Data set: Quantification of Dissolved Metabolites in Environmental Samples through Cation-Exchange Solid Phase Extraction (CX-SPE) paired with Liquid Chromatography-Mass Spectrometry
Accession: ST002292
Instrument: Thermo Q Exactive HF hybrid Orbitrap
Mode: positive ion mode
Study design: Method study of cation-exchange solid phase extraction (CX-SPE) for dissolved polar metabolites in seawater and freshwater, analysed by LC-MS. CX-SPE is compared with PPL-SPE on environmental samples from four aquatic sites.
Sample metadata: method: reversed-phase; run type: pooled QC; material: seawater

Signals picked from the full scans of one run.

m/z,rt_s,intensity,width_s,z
229.086,443,1.7e5,35,1
245.117,443,1.3e5,3,-
223.115,443,1.3e5,7,-
215.557,443,9.5e4,3,-
191.107,443,8.7e4,4,-
216.196,443,8.8e4,8,-
183.138,444,7.8e4,4,-
188.564,445,4.1e5,13,-
364.191,446,1.4e5,6,-
219.102,446,2.9e5,4,1
264.160,446,1.2e5,5,-
102.092,447,1.5e5,2,-
422.196,447,1.0e5,8,-
249.112,448,2.8e5,3,1
149.023,448,7.0e5,3,1
168.016,448,6.0e5,226,-
231.077,448,7.7e4,3,-
173.030,449,5.6e5,218,-
110.522,449,3.7e5,204,-
200.008,449,2.0e5,128,-
223.097,449,2.0e5,4,-
131.534,449,1.6e5,76,-
166.065,449,1.4e5,110,-
169.009,449,9.9e4,136,-
232.170,449,9.8e4,3,-
350.175,449,2.2e5,7,1
143.061,449,1.7e5,37,-
183.079,449,1.3e5,3,-
200.117,449,8.0e4,3,-
102.533,449,4.6e5,74,-
103.032,449,2.4e5,147,-
116.015,449,9.8e4,27,-
125.082,449,8.7e4,69,-
179.102,449,6.0e5,3,2
197.167,449,3.7e5,3,1
195.461,449,1.6e5,2,-
196.882,449,1.5e5,1,-
295.275,449,1.5e5,3,-
181.122,449,1.1e5,4,-
269.259,449,8.4e4,3,-
